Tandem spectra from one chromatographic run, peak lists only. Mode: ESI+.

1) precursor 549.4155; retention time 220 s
133.085:29
159.114:14
160.993:51
169.086:12
204.982:154
265.002:44
273.121:34
317.107:398
335.115:29
377.122:41
377.137:23
381.297:22
489.187:15
489.254:999
489.301:16
490.257:20
507.238:15
507.261:41
507.292:15
513.199:20
531.446:10
540.905:35
541.407:16

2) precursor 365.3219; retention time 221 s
88.113:10
99.065:11
138.101:12
156.969:13
175.915:9
282.152:36
291.286:18
291.304:12
323.230:29
330.267:13
347.304:20
348.165:7
365.323:999

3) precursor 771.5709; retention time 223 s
184.075:44
301.136:25
314.273:26
381.223:12
381.289:20
381.318:34
413.266:999
491.371:14
612.467:24
630.475:40
630.545:11
638.468:16
753.456:11
753.501:44
769.006:23
771.565:246

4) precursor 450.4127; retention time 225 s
57.072:16
59.063:999
60.066:113
60.083:110
88.115:33
89.059:34
133.087:33
149.023:98
151.097:115
167.036:15
250.193:17
266.999:50
279.159:18
281.052:34
341.055:52
347.315:817
367.195:23
367.227:18
391.286:130
409.307:24
432.420:25
433.202:15
433.388:279
450.414:421

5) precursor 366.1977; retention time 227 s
88.112:447
127.086:93
201.048:105
279.090:999
348.321:31
366.198:310

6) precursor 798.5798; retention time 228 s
113.132:23
149.023:222
167.034:61
184.073:82
261.150:23
279.160:66
391.284:999
408.313:40
613.487:13
639.484:20
639.508:10
657.502:15
762.508:28
764.524:13
780.524:132

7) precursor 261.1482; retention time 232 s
54.991:22
98.977:999
99.981:390
140.003:497
140.998:107
141.018:107
141.037:196
149.095:146
159.000:227
159.030:151
159.970:76
160.001:265
160.034:228
160.043:57
187.148:164
201.029:42
201.064:319
220.051:89
220.087:89
220.097:44
244.142:47

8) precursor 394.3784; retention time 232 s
59.061:264
71.090:32
88.109:132
88.120:35
89.061:35
121.095:41
122.037:62
135.083:44
149.020:462
149.036:103
150.027:904
151.029:999
152.032:348
152.039:46
167.039:24
168.036:243
169.038:280
170.041:73
195.116:52
195.124:118
208.136:54
353.226:35
358.290:106
377.258:73
377.320:109
377.339:109
394.379:513

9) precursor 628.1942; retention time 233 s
73.049:23
147.066:12
149.043:11
207.032:88
223.064:235
241.077:30
265.018:12
267.000:234
281.051:185
297.083:70
315.091:19
341.017:199
355.070:999
369.929:11
371.101:998
389.114:35
429.089:130
445.120:283
577.120:16
593.155:70
611.167:53
628.193:604

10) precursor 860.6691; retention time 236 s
133.084:31
184.074:113
341.302:29
359.255:25
360.264:33
387.271:26
387.291:32
397.305:35
441.348:36
658.486:60
677.469:347
719.504:38
772.457:27
782.494:32
783.512:148
800.459:28
800.597:32
801.466:558
842.587:198
843.504:48
843.535:27
843.618:42
843.648:77
857.785:62
860.657:999

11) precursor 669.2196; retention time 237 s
59.064:153
279.089:88
279.112:20
279.128:49
279.213:78
413.265:24
413.286:71
608.945:87
609.290:29
639.193:118
652.376:30
669.219:999

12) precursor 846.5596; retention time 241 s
125.001:8
184.073:104
456.381:6
569.457:7
594.364:8
594.399:13
605.407:5
661.478:11
663.495:58
669.449:17
669.467:34
669.496:7
669.517:7
687.520:7
705.509:7
787.485:49
788.534:6
792.479:8
793.508:8
810.485:63
811.488:6
828.548:310
829.617:7
846.558:999

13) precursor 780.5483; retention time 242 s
86.097:22
109.104:15
125.000:16
184.076:479
399.257:137
529.378:22
540.268:34
621.477:48
621.499:120
639.494:322
639.515:36
721.487:13
737.463:39
744.486:13
744.521:13
762.495:529
762.530:235
762.571:53
778.061:54
780.558:999

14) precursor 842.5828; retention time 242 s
125.004:7
184.073:99
341.311:12
359.256:8
385.275:38
482.371:12
639.490:22
657.502:58
659.460:27
683.508:22
701.481:17
701.516:17
783.424:6
783.463:18
783.501:12
806.514:12
806.564:36
824.567:335
842.586:999

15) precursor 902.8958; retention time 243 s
649.208:19
689.240:24
690.244:15
767.288:48
768.292:54
807.320:35
808.322:42
885.367:474
886.369:999
887.370:23
902.892:12

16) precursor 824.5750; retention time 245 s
125.000:6
184.072:128
359.263:13
639.502:71
641.494:11
665.531:17
683.542:9
696.471:12
764.465:6
765.480:6
788.532:12
806.525:34
806.564:124
806.605:12
821.935:6
824.572:999

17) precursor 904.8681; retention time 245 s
650.211:18
651.207:23
690.239:11
691.266:13
768.283:12
768.306:17
769.293:63
770.308:19
808.308:20
809.315:14
809.342:32
885.363:123
886.365:56
887.372:999
888.372:519
904.868:33

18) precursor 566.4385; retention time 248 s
88.113:38
102.126:12
147.119:12
161.132:36
175.150:22
177.160:13
184.072:58
205.194:10
215.183:24
243.202:11
243.214:11
247.243:15
259.236:19
369.353:999
506.303:11
548.390:66
566.444:407

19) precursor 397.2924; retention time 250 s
59.063:33
88.115:12
137.149:8
155.032:158
161.121:12
173.041:130
277.073:32
285.170:158
296.184:12
296.202:8
310.175:17
310.209:13
310.240:9
336.967:8
337.001:9
337.208:39
338.953:9
338.973:18
379.332:34
397.292:999

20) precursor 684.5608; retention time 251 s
88.116:27
89.060:30
177.119:24
184.067:30
184.086:9
221.138:6
294.199:16
294.212:41
294.244:27
294.287:19
313.280:8
341.013:29
391.294:31
392.297:9
413.258:37
415.254:8
429.097:19
495.443:10
521.307:10
543.437:21
564.280:47
564.389:16
565.382:32
569.411:28
626.444:64
667.534:128
667.574:23
684.554:999

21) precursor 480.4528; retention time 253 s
59.062:35
59.081:11
88.076:35
88.114:999
89.080:14
89.116:385
90.081:22
90.122:21
223.066:16
281.045:10
297.092:14
357.069:46
397.249:21
404.301:17
414.273:15
445.363:30
463.368:17
463.395:57

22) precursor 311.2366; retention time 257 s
85.034:41
126.032:67
210.167:86
269.163:146
293.222:102
294.146:102
294.205:629
311.237:999

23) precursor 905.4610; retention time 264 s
307.072:10
313.280:25
367.190:22
503.189:532
521.214:35
599.494:62
599.525:7
888.381:23
905.456:999

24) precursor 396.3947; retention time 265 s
59.063:999
88.112:14
184.073:20
321.316:40
338.343:144
379.320:14
379.363:29
396.394:984

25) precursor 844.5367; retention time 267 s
184.074:16
361.279:19
362.285:9
385.271:15
386.277:18
600.486:12
661.479:106
703.506:9
785.428:10
785.468:127
826.508:16
826.554:13
826.607:14
844.544:999

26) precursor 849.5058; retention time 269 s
159.127:7
171.115:7
184.070:82
185.085:15
209.131:23
269.223:9
269.240:9
293.227:35
311.238:49
385.274:473
387.278:14
459.409:15
489.255:16
521.269:76
548.522:8
762.467:10
762.563:15
820.503:20
831.496:335
831.562:144
831.595:22
832.587:36
846.772:5
849.510:999

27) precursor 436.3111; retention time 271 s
71.087:14
98.975:19
113.132:7
149.024:161
167.033:37
224.132:6
261.149:21
279.156:12
279.171:18
358.949:7
374.271:52
376.287:449
391.283:250
391.324:16
419.312:27
419.386:30
436.314:999

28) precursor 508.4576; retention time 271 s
85.106:31
88.116:28
89.062:21
102.131:52
116.145:16
118.123:79
133.089:111
171.106:29
177.110:59
239.150:107
377.283:14
490.420:16
491.426:999
508.454:798

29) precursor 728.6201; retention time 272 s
71.086:11
113.130:26
149.024:394
167.034:84
261.148:47
279.157:123
390.067:16
390.333:14
391.282:999
728.623:11

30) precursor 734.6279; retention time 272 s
155.032:27
166.065:22
173.039:25
184.073:485
285.165:114
344.351:22
396.288:43
397.290:999
415.304:33
593.497:26

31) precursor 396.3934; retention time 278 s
59.062:696
88.110:91
89.058:113
102.128:15
127.087:50
295.188:231
313.223:53
319.152:27
351.356:224
379.358:218
396.391:999

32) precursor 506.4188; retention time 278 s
88.114:512
116.143:45
418.381:86
471.229:61
488.327:62
506.421:999

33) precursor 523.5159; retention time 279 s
88.111:276
100.121:18
132.141:564
133.140:262
184.067:144
441.295:74
505.483:159
505.502:40
523.521:999

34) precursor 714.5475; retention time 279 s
252.267:46
264.269:471
282.278:62
490.497:27
502.499:82
518.863:11
520.508:999
573.449:10
599.516:11
696.526:11
696.551:11
714.547:675

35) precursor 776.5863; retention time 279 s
125.001:32
184.073:664
185.077:61
385.273:55
386.290:55
386.347:33
392.292:34
495.390:163
591.353:151
591.495:82
603.531:42
617.510:98
635.433:28
635.460:268
635.488:57
635.538:85
635.581:28
726.528:61
733.416:138
733.447:46
740.523:77
758.556:999
758.613:60

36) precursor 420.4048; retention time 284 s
57.074:52
71.087:70
85.101:29
88.114:48
89.059:71
107.074:21
127.150:53
128.148:48
133.090:47
149.023:172
150.026:59
151.096:203
167.046:26
275.163:59
276.170:72
293.173:20
294.185:35
309.042:18
313.006:150
325.044:123
341.340:19
379.317:26
385.137:27
385.352:30
403.144:61
403.378:999
403.428:27
420.405:422

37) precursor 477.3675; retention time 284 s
59.063:292
86.098:51
123.042:36
477.370:999

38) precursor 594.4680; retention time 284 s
104.106:44
151.148:18
161.132:56
166.057:19
184.072:316
203.183:14
243.217:23
282.276:42
397.384:999
487.059:120
576.444:322
577.442:48
592.588:108

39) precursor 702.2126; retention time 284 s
73.047:17
147.064:22
149.047:15
184.073:11
207.032:55
221.089:11
223.064:136
248.989:9
266.998:136
281.050:236
297.084:81
315.093:25
324.990:11
341.018:309
355.069:665
371.101:571
415.037:12
429.089:413
443.696:15
445.119:417
463.130:28
503.106:17
503.124:12
519.142:35
651.144:30
667.176:143
685.198:20
702.213:999

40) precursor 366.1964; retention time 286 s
88.114:206
181.055:47
201.045:149
279.090:999
331.279:64
366.201:302

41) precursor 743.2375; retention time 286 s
59.062:126
184.067:15
313.278:27
413.272:8
628.514:28
628.549:38
684.472:10
743.237:999

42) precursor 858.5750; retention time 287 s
184.072:6
227.183:5
269.230:7
293.229:16
311.237:20
337.275:115
339.287:8
385.273:27
513.294:7
602.164:8
647.504:110
665.514:102
672.493:6
673.520:64
675.450:10
675.477:16
675.519:6
717.516:6
799.448:49
799.485:29
800.543:12
800.600:6
823.518:5
840.552:9
840.585:12
840.611:7
841.534:6
858.563:999

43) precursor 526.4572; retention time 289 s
59.064:147
71.092:26
88.113:88
100.115:123
109.098:7
123.080:14
145.100:30
149.019:31
173.131:16
175.121:8
177.105:8
184.069:8
227.180:28
299.264:43
327.192:41
327.211:117
343.039:23
385.271:200
466.181:27
466.329:81
466.388:27
508.445:120
509.171:56
509.415:287
526.462:999

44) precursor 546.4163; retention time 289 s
57.071:52
67.063:49
93.075:32
127.114:40
145.101:52
157.101:33
195.113:77
201.151:999
203.184:38
223.144:40
224.134:40
291.239:45
293.224:62
308.191:184
311.244:164
329.238:72
341.307:110
385.258:91
385.284:128
427.384:41
459.300:43
487.276:539
503.348:188
511.374:614
528.132:30
529.376:147
529.409:188
544.661:46

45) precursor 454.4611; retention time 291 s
88.115:93
184.081:13
189.014:19
301.142:77
367.208:14
413.265:999
437.333:34
437.441:180
454.462:110

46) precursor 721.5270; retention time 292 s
184.073:24
185.075:6
538.455:225
662.449:216
721.521:999

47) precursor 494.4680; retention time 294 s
59.062:134
88.125:61
89.117:82
102.129:703
103.128:328
104.068:67
104.135:45
421.251:90
459.402:47
477.306:95
494.470:999

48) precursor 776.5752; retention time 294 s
184.072:207
185.075:18
186.074:10
591.377:9
593.426:9
593.460:27
593.511:6
635.474:32
635.510:20
672.383:9
717.447:46
717.473:11
733.438:37
742.549:27
758.498:10
758.531:10
758.587:77
776.568:999

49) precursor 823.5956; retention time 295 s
184.074:421
185.077:67
640.457:18
764.480:21
805.558:999

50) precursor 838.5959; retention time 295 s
184.073:47
337.277:52
339.291:999
385.275:804
387.291:36
561.497:11
649.524:50
655.503:10
779.469:15
780.515:15
780.554:22
785.516:18
803.523:94
820.545:17
820.581:12
821.534:393

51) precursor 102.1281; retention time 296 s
58.068:16
59.900:8
60.048:396
60.084:308
74.101:15
84.083:5
102.130:999

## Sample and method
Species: Mus musculus
Run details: enos background: +/+; genotype: db/db; material: kidney; health: diabetic
Data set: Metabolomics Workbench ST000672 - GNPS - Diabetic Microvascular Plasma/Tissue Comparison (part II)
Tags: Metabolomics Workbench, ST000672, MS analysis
